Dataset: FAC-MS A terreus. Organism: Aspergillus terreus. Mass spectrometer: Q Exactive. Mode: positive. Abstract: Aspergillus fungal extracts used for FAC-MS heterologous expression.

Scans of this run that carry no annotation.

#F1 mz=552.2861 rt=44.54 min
69.071 , 19;
182.097 , 12;
184.112 , 11;
327.113 , 21;
355.107 , 43;
367.108 , 10;
371.103 , 100;
372.105 , 18;
382.095 , 11;
383.103 , 81;
384.107 , 10;
395.104 , 10;
421.155 , 15;
423.172 , 9;
438.158 , 35;
439.166 , 36;
451.167 , 19;
507.229 , 20

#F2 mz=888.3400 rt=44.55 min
69.071 , 8;
105.034 , 29;
249.066 , 38;
327.112 , 9;
355.107 , 39;
367.108 , 6;
371.103 , 100;
372.106 , 5;
382.095 , 7;
382.119 , 60;
383.102 , 76;
421.155 , 7;
433.157 , 7;
438.158 , 33;
439.166 , 25;
451.166 , 22;
465.184 , 12;
507.229 , 25

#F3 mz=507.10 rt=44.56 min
69.071 , 26;
327.112 , 27;
339.112 , 5;
343.107 , 10;
355.107 , 35;
367.107 , 6;
369.087 , 7;
370.095 , 10;
371.102 , 100;
372.106 , 6;
382.095 , 11;
383.103 , 58;
395.176 , 8;
421.155 , 9;
438.158 , 24;
439.166 , 17;
451.166 , 11;
465.182 , 5

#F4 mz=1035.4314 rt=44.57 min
363.073 , 6;
371.103 , 7;
372.105 , 10;
373.109 , 7;
383.103 , 4;
384.107 , 7;
385.109 , 7;
392.077 , 7;
405.085 , 10;
432.146 , 6;
439.162 , 6;
440.168 , 9;
441.171 , 7;
442.131 , 4;
460.140 , 100;
461.147 , 23;
473.148 , 9;
529.210 , 14

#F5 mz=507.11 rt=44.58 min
69.071 , 27;
327.113 , 26;
343.108 , 11;
355.108 , 36;
367.108 , 6;
369.087 , 8;
370.095 , 9;
371.103 , 100;
372.107 , 8;
382.095 , 11;
383.103 , 58;
395.103 , 5;
395.176 , 6;
421.155 , 10;
438.158 , 26;
439.166 , 18;
451.166 , 12;
465.182 , 5

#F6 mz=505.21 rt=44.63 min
69.071 , 15;
170.060 , 25;
182.097 , 15;
208.076 , 18;
234.092 , 14;
341.092 , 11;
381.088 , 11;
383.103 , 12;
391.145 , 21;
409.156 , 17;
419.140 , 28;
421.156 , 13;
436.143 , 12;
437.151 , 43;
449.151 , 11;
451.167 , 100;
489.219 , 16;
505.214 , 15

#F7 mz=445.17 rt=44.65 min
69.034 , 3;
69.071 , 4;
81.071 , 4;
95.086 , 5;
99.045 , 3;
107.086 , 3;
109.102 , 4;
121.102 , 3;
123.081 , 3;
187.075 , 3;
213.055 , 3;
215.070 , 100;
216.074 , 6;
241.050 , 24;
259.060 , 5;
377.102 , 13;
389.103 , 12;
445.165 , 22

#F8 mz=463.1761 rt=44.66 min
59.050 , 8;
69.071 , 8;
121.065 , 11;
147.044 , 34;
215.070 , 18;
231.066 , 7;
241.050 , 10;
259.060 , 10;
321.076 , 10;
337.071 , 9;
349.070 , 88;
350.074 , 10;
389.102 , 26;
405.134 , 18;
407.113 , 100;
408.116 , 14;
445.165 , 26;
463.176 , 20

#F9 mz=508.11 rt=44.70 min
69.071 , 35;
327.113 , 29;
328.116 , 7;
343.107 , 12;
355.108 , 38;
356.111 , 10;
369.087 , 8;
370.094 , 9;
371.103 , 100;
372.106 , 29;
382.095 , 9;
383.102 , 61;
384.106 , 18;
395.176 , 7;
421.155 , 10;
438.158 , 23;
439.165 , 21;
451.166 , 11

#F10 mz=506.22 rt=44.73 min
69.071 , 26;
182.097 , 5;
327.113 , 28;
339.113 , 5;
343.108 , 9;
355.108 , 38;
367.108 , 6;
369.087 , 7;
370.095 , 9;
371.102 , 100;
382.095 , 11;
383.103 , 61;
395.176 , 8;
421.155 , 10;
438.158 , 25;
439.166 , 17;
451.166 , 12;
465.182 , 6

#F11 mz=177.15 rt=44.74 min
59.050 , 75;
95.086 , 3;
107.086 , 4;
121.101 , 6;
149.024 , 100;
150.027 , 6;
159.081 , 2;
159.117 , 2

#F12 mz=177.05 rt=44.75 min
59.050 , 83;
95.086 , 3;
107.086 , 4;
121.102 , 5;
136.022 , 2;
149.024 , 100;
150.027 , 5;
159.081 , 2

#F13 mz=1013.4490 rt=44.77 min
327.113 , 16;
343.108 , 7;
355.108 , 37;
367.108 , 7;
371.102 , 100;
372.106 , 7;
382.095 , 10;
383.103 , 73;
395.103 , 9;
395.176 , 7;
421.155 , 12;
423.171 , 7;
438.158 , 35;
439.166 , 38;
451.166 , 21;
465.182 , 9;
507.229 , 100;
508.232 , 29

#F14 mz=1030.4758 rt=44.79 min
327.113 , 11;
355.107 , 34;
367.108 , 8;
370.095 , 7;
371.102 , 100;
372.106 , 7;
382.095 , 10;
383.103 , 83;
384.106 , 6;
395.103 , 12;
421.155 , 15;
423.171 , 9;
433.155 , 8;
438.158 , 42;
439.166 , 53;
451.166 , 32;
465.182 , 11;
507.229 , 44

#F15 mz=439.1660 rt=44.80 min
69.071 , 16;
158.060 , 4;
327.113 , 28;
328.116 , 4;
342.100 , 4;
343.107 , 19;
355.108 , 20;
369.087 , 12;
370.093 , 16;
371.103 , 100;
372.106 , 12;
383.103 , 28;
384.106 , 6;
397.117 , 3;
403.145 , 3;
407.176 , 5;
421.155 , 6;
439.166 , 14

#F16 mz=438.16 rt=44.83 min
69.071 , 16;
158.060 , 5;
182.097 , 3;
184.112 , 4;
327.113 , 27;
341.092 , 3;
342.100 , 4;
343.107 , 17;
355.107 , 19;
369.087 , 46;
370.094 , 25;
371.103 , 100;
382.095 , 8;
383.103 , 44;
384.106 , 3;
407.176 , 4;
421.155 , 7;
438.158 , 10

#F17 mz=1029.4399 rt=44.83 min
327.113 , 11;
343.108 , 6;
355.108 , 36;
367.108 , 8;
370.094 , 7;
371.102 , 100;
382.095 , 10;
383.103 , 83;
395.103 , 13;
395.176 , 6;
421.156 , 14;
423.171 , 10;
433.156 , 9;
438.159 , 43;
439.166 , 53;
451.166 , 34;
465.182 , 12;
507.229 , 48

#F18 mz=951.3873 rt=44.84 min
69.071 , 6;
198.128 , 24;
215.070 , 84;
241.050 , 20;
327.112 , 4;
355.108 , 13;
371.102 , 38;
372.105 , 4;
377.102 , 14;
383.103 , 27;
389.103 , 22;
421.155 , 7;
438.159 , 12;
439.165 , 17;
445.166 , 100;
446.169 , 11;
451.167 , 9;
507.230 , 7

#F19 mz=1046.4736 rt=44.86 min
184.112 , 15;
212.107 , 26;
355.107 , 12;
370.095 , 13;
371.103 , 36;
383.103 , 26;
385.082 , 25;
386.090 , 100;
387.095 , 18;
398.091 , 34;
399.098 , 16;
436.143 , 38;
437.150 , 17;
438.158 , 16;
439.166 , 16;
454.153 , 36;
455.160 , 14;
507.229 , 10

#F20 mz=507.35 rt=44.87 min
69.071 , 29;
327.113 , 27;
343.108 , 11;
355.108 , 39;
356.111 , 8;
369.087 , 7;
370.095 , 12;
371.103 , 100;
372.106 , 20;
382.095 , 10;
383.103 , 59;
384.106 , 12;
395.176 , 7;
421.156 , 10;
438.158 , 26;
439.165 , 21;
451.167 , 10;
465.181 , 6

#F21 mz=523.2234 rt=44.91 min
69.071 , 6;
154.065 , 4;
184.112 , 13;
212.107 , 15;
256.061 , 5;
341.092 , 9;
342.099 , 4;
357.086 , 6;
370.095 , 15;
371.102 , 10;
385.082 , 31;
386.090 , 100;
387.095 , 16;
398.090 , 18;
399.097 , 10;
436.143 , 15;
437.149 , 6;
454.153 , 6

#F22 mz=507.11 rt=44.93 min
69.071 , 28;
327.113 , 27;
339.113 , 6;
343.108 , 10;
355.108 , 36;
367.107 , 5;
369.087 , 8;
370.095 , 10;
371.103 , 100;
372.106 , 8;
382.095 , 12;
383.103 , 61;
395.176 , 7;
421.155 , 11;
438.159 , 24;
439.166 , 19;
451.167 , 9;
465.182 , 5

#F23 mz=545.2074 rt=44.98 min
182.097 , 22;
194.097 , 15;
196.112 , 14;
208.076 , 100;
209.079 , 10;
222.092 , 17;
224.107 , 22;
234.092 , 65;
250.087 , 18;
406.133 , 9;
407.064 , 12;
407.138 , 9;
435.135 , 9;
441.161 , 9;
447.135 , 14;
448.142 , 19;
485.187 , 11;
503.198 , 35

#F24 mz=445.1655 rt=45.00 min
69.071 , 5;
95.086 , 2;
97.065 , 3;
109.102 , 2;
123.081 , 3;
175.112 , 3;
187.076 , 4;
198.128 , 27;
213.055 , 2;
215.070 , 100;
216.074 , 7;
241.050 , 27;
259.060 , 5;
377.102 , 12;
389.102 , 12;
445.166 , 23

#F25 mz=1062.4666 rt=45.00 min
212.107 , 3;
341.091 , 4;
370.094 , 9;
371.102 , 7;
383.103 , 3;
385.082 , 29;
386.090 , 100;
387.096 , 16;
398.090 , 31;
399.097 , 13;
409.156 , 4;
418.133 , 5;
419.139 , 4;
436.143 , 34;
437.149 , 11;
439.166 , 3;
454.153 , 35;
455.160 , 10

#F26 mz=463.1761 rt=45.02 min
59.050 , 9;
69.071 , 8;
121.065 , 10;
147.044 , 32;
215.070 , 15;
231.065 , 6;
241.050 , 11;
259.061 , 9;
321.076 , 10;
337.070 , 9;
349.070 , 90;
350.074 , 8;
389.102 , 29;
405.134 , 17;
407.113 , 100;
408.117 , 12;
445.165 , 27;
463.176 , 16

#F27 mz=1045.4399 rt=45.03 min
341.091 , 4;
355.107 , 4;
370.094 , 11;
371.102 , 13;
383.103 , 10;
385.082 , 30;
386.090 , 100;
387.096 , 14;
398.090 , 32;
399.098 , 14;
418.132 , 5;
436.143 , 32;
437.150 , 10;
438.158 , 5;
439.166 , 5;
454.153 , 30;
455.160 , 8;
507.229 , 5

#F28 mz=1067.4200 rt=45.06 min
182.097 , 16;
208.076 , 92;
222.091 , 11;
224.107 , 14;
234.092 , 44;
250.086 , 11;
386.090 , 30;
398.091 , 11;
407.065 , 17;
407.139 , 9;
447.135 , 20;
448.143 , 19;
457.192 , 11;
459.171 , 13;
476.135 , 40;
485.186 , 23;
503.197 , 100;
504.201 , 10

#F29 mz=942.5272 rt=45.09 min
256.060 , 2;
341.092 , 3;
370.094 , 8;
371.102 , 4;
381.087 , 2;
385.082 , 26;
386.089 , 100;
387.096 , 17;
398.090 , 40;
399.097 , 15;
409.155 , 5;
418.132 , 5;
436.142 , 38;
437.149 , 12;
454.153 , 48;
455.160 , 17;
477.216 , 3;
505.213 , 3

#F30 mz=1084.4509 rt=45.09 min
208.076 , 29;
234.092 , 15;
370.095 , 10;
371.101 , 6;
385.082 , 28;
386.090 , 100;
387.096 , 18;
398.090 , 35;
399.097 , 14;
418.131 , 6;
436.142 , 34;
437.149 , 11;
448.142 , 7;
454.153 , 37;
455.160 , 13;
485.187 , 10;
503.197 , 40;
504.200 , 6

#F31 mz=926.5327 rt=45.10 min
69.071 , 13;
327.113 , 9;
355.108 , 34;
371.103 , 100;
372.106 , 10;
383.103 , 93;
384.106 , 10;
395.103 , 14;
421.155 , 15;
423.171 , 12;
433.156 , 11;
438.158 , 43;
439.166 , 65;
451.166 , 39;
465.181 , 12;
507.229 , 86;
508.232 , 19;
523.223 , 23

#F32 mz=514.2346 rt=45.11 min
91.055 , 2;
101.071 , 2;
121.065 , 12;
198.128 , 3;
212.107 , 12;
243.113 , 8;
251.082 , 14;
269.092 , 3;
279.077 , 34;
280.080 , 2;
280.108 , 20;
281.116 , 4;
283.108 , 8;
311.103 , 52;
312.106 , 4;
336.170 , 100;
337.176 , 17;
464.199 , 5

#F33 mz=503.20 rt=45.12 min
182.097 , 39;
194.097 , 19;
196.112 , 25;
208.076 , 100;
222.091 , 35;
224.107 , 30;
234.091 , 76;
250.086 , 23;
379.118 , 15;
393.087 , 14;
407.138 , 15;
433.143 , 40;
434.150 , 91;
435.156 , 45;
446.151 , 20;
447.160 , 17;
448.141 , 18;
503.198 , 23

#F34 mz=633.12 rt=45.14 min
123.081 , 7;
182.097 , 14;
184.112 , 4;
208.076 , 6;
382.095 , 5;
383.103 , 15;
395.102 , 5;
419.139 , 19;
420.147 , 7;
433.156 , 6;
437.150 , 31;
438.157 , 7;
449.150 , 5;
450.157 , 8;
451.166 , 100;
452.170 , 12;
489.219 , 16;
505.213 , 8

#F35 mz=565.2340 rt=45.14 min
69.071 , 48;
184.112 , 56;
353.093 , 28;
365.092 , 25;
369.087 , 25;
379.108 , 56;
381.088 , 40;
385.118 , 31;
397.082 , 87;
405.124 , 34;
420.148 , 100;
421.155 , 83;
428.101 , 35;
433.156 , 34;
441.109 , 32;
455.124 , 50;
496.164 , 56;
523.187 , 37

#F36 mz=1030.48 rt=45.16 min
327.113 , 14;
355.108 , 39;
367.108 , 8;
370.095 , 8;
371.103 , 100;
372.106 , 17;
382.095 , 10;
383.103 , 80;
384.106 , 13;
386.090 , 20;
395.103 , 12;
421.155 , 14;
423.172 , 9;
438.158 , 39;
439.166 , 49;
451.166 , 25;
465.182 , 10;
507.229 , 36

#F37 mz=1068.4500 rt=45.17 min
182.097 , 17;
196.112 , 10;
208.076 , 100;
209.079 , 12;
224.107 , 14;
234.092 , 42;
250.087 , 13;
371.103 , 19;
383.103 , 15;
386.090 , 25;
447.135 , 18;
448.142 , 23;
457.192 , 11;
459.172 , 15;
476.136 , 12;
485.187 , 21;
503.198 , 99;
504.201 , 32

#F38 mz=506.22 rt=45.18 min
69.071 , 28;
182.097 , 5;
327.113 , 27;
339.113 , 5;
343.108 , 9;
355.107 , 38;
367.108 , 6;
369.087 , 7;
370.095 , 10;
371.102 , 100;
382.095 , 11;
383.102 , 60;
395.176 , 8;
421.155 , 10;
438.158 , 25;
439.166 , 17;
451.166 , 11;
465.182 , 6

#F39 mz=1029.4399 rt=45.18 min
327.112 , 14;
355.107 , 37;
367.107 , 8;
370.094 , 11;
371.102 , 100;
382.095 , 11;
383.102 , 76;
385.082 , 12;
386.090 , 35;
398.090 , 10;
421.155 , 14;
423.171 , 8;
436.143 , 10;
438.158 , 40;
439.165 , 41;
451.165 , 24;
465.182 , 10;
507.228 , 29

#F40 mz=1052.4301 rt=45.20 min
208.076 , 25;
327.112 , 13;
355.107 , 31;
356.110 , 12;
371.103 , 100;
372.105 , 19;
383.102 , 70;
384.106 , 19;
407.064 , 13;
421.155 , 14;
437.150 , 22;
438.158 , 33;
439.165 , 36;
451.166 , 56;
452.168 , 16;
476.136 , 18;
506.219 , 14;
507.228 , 23

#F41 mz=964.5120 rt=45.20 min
182.097 , 7;
208.076 , 67;
222.092 , 6;
224.107 , 9;
234.091 , 30;
250.086 , 7;
407.140 , 5;
417.124 , 5;
441.161 , 5;
447.135 , 12;
448.142 , 13;
457.191 , 7;
459.171 , 12;
467.176 , 5;
475.200 , 6;
485.186 , 20;
503.197 , 100;
504.201 , 13

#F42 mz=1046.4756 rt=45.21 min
355.107 , 5;
370.094 , 11;
371.102 , 19;
383.102 , 11;
385.082 , 27;
386.090 , 100;
387.095 , 23;
398.090 , 32;
399.097 , 16;
434.152 , 5;
436.143 , 31;
437.149 , 12;
438.157 , 8;
439.166 , 7;
454.153 , 34;
455.160 , 14;
502.214 , 5;
507.229 , 7

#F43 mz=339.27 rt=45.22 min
69.071 , 6;
81.071 , 11;
95.086 , 16;
107.086 , 10;
109.102 , 19;
121.102 , 10;
123.081 , 10;
123.117 , 21;
135.117 , 10;
145.101 , 6;
147.117 , 6;
149.133 , 7;
161.133 , 6;
187.149 , 7;
257.190 , 14;
299.111 , 7;
321.258 , 19;
339.268 , 100

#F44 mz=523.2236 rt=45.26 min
69.071 , 4;
256.060 , 5;
341.092 , 7;
357.087 , 5;
358.094 , 4;
370.095 , 16;
371.102 , 5;
381.088 , 3;
385.082 , 35;
386.090 , 100;
387.095 , 16;
398.090 , 17;
399.097 , 10;
409.156 , 4;
418.132 , 4;
436.142 , 17;
437.148 , 5;
454.153 , 7

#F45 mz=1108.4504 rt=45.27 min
182.097 , 21;
208.076 , 98;
234.092 , 45;
386.090 , 39;
393.124 , 26;
398.089 , 15;
419.140 , 37;
431.140 , 18;
436.143 , 39;
437.150 , 76;
448.142 , 22;
449.150 , 44;
454.154 , 17;
463.167 , 18;
485.186 , 20;
503.197 , 100;
504.201 , 43;
505.213 , 95

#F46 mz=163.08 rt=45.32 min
55.055 , 10;
57.071 , 26;
59.050 , 3;
73.029 , 3;
83.086 , 9;
89.060 , 53;
91.055 , 4;
100.025 , 2;
101.097 , 4;
105.034 , 100;
106.037 , 5;
107.071 , 9;
107.086 , 4;
121.102 , 2;
122.060 , 2;
123.044 , 3;
145.065 , 5;
145.101 , 2

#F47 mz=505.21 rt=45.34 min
69.071 , 75;
130.065 , 32;
170.060 , 73;
182.097 , 40;
208.076 , 95;
222.092 , 31;
234.091 , 79;
381.088 , 58;
382.119 , 38;
391.144 , 66;
393.124 , 52;
409.156 , 45;
419.140 , 100;
421.156 , 36;
436.142 , 72;
437.150 , 97;
449.151 , 42;
505.213 , 31

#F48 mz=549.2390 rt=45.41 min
69.071 , 22;
327.113 , 16;
355.108 , 39;
371.103 , 100;
372.106 , 13;
382.095 , 12;
383.103 , 75;
384.106 , 10;
395.103 , 11;
397.118 , 10;
420.147 , 12;
421.155 , 17;
433.156 , 9;
438.158 , 43;
439.166 , 38;
451.166 , 20;
465.182 , 11;
507.228 , 17

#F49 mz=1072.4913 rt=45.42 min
355.107 , 33;
371.102 , 100;
372.106 , 16;
383.103 , 92;
384.106 , 15;
395.103 , 21;
420.147 , 15;
421.156 , 24;
423.171 , 14;
433.155 , 18;
437.149 , 15;
438.158 , 54;
439.166 , 93;
440.170 , 14;
451.166 , 64;
465.181 , 23;
507.228 , 88;
508.232 , 15

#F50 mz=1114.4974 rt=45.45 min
355.108 , 27;
371.102 , 83;
372.106 , 12;
383.103 , 96;
384.106 , 13;
395.103 , 20;
409.119 , 13;
420.147 , 18;
421.155 , 28;
423.171 , 15;
433.156 , 18;
438.158 , 56;
439.166 , 97;
440.170 , 14;
451.166 , 71;
465.182 , 24;
507.229 , 100;
508.232 , 20

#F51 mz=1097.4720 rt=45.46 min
327.112 , 11;
355.107 , 31;
371.103 , 99;
372.106 , 13;
383.103 , 100;
384.106 , 13;
395.104 , 19;
397.119 , 14;
420.148 , 15;
421.155 , 24;
423.171 , 13;
433.156 , 15;
438.159 , 54;
439.166 , 77;
451.166 , 49;
465.182 , 23;
507.228 , 64;
508.232 , 11

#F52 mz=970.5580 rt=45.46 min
355.107 , 19;
371.103 , 75;
372.105 , 15;
383.103 , 81;
384.106 , 20;
395.103 , 16;
409.119 , 12;
420.147 , 12;
421.154 , 21;
433.156 , 15;
438.158 , 45;
439.166 , 95;
440.169 , 27;
451.166 , 65;
452.171 , 15;
465.182 , 18;
507.228 , 100;
508.232 , 29

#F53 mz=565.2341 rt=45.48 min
69.071 , 25;
170.060 , 19;
184.112 , 43;
341.092 , 21;
355.107 , 41;
367.108 , 16;
371.103 , 100;
383.103 , 90;
395.103 , 16;
409.155 , 20;
420.147 , 22;
421.155 , 36;
433.156 , 15;
438.158 , 51;
439.166 , 51;
451.166 , 37;
465.182 , 14;
507.228 , 37

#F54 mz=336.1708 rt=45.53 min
60.082 , 4;
69.071 , 5;
97.065 , 4;
123.081 , 3;
252.113 , 17;
265.085 , 3;
266.093 , 7;
267.100 , 6;
268.108 , 10;
280.108 , 100;
281.112 , 7;
293.153 , 4;
306.124 , 24;
307.128 , 2;
308.176 , 5;
321.147 , 67;
322.151 , 6;
336.170 , 76

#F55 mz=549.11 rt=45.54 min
69.071 , 21;
327.112 , 16;
355.107 , 40;
367.107 , 9;
370.095 , 9;
371.102 , 100;
382.095 , 11;
383.103 , 76;
395.103 , 11;
397.118 , 11;
420.147 , 10;
421.155 , 17;
423.171 , 10;
438.158 , 41;
439.165 , 36;
451.166 , 23;
465.181 , 14;
507.228 , 17

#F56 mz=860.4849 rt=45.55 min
69.071 , 12;
355.107 , 24;
371.103 , 92;
372.105 , 10;
383.103 , 97;
395.103 , 21;
397.118 , 13;
409.119 , 13;
420.147 , 12;
421.155 , 28;
423.172 , 13;
433.155 , 18;
438.158 , 54;
439.166 , 100;
451.166 , 78;
465.182 , 30;
507.228 , 94;
508.232 , 15

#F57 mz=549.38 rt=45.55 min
69.071 , 23;
327.113 , 14;
355.107 , 40;
371.103 , 100;
372.106 , 20;
382.095 , 10;
383.103 , 75;
384.106 , 13;
395.103 , 10;
420.148 , 9;
421.155 , 16;
423.171 , 9;
433.156 , 9;
438.158 , 39;
439.165 , 40;
451.166 , 19;
465.182 , 13;
507.229 , 16

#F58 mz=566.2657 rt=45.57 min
69.071 , 20;
327.113 , 12;
355.108 , 35;
371.103 , 100;
372.106 , 15;
383.103 , 88;
384.106 , 13;
395.103 , 14;
397.119 , 11;
420.148 , 12;
421.155 , 19;
423.171 , 11;
433.156 , 11;
438.158 , 46;
439.166 , 56;
451.166 , 33;
465.182 , 16;
507.229 , 34

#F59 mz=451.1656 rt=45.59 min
69.071 , 14;
97.065 , 19;
130.066 , 15;
170.060 , 28;
184.112 , 43;
208.076 , 13;
327.113 , 100;
339.113 , 50;
355.107 , 83;
367.107 , 19;
382.095 , 60;
383.103 , 29;
395.104 , 20;
395.177 , 38;
409.120 , 22;
423.171 , 17;
433.155 , 20;
451.166 , 49

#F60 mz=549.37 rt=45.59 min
69.071 , 24;
327.113 , 15;
355.108 , 36;
371.103 , 100;
372.106 , 21;
382.095 , 10;
383.103 , 71;
384.107 , 16;
395.104 , 9;
397.119 , 9;
420.148 , 11;
421.155 , 16;
438.159 , 39;
439.165 , 44;
440.169 , 9;
451.167 , 19;
465.182 , 12;
507.229 , 16
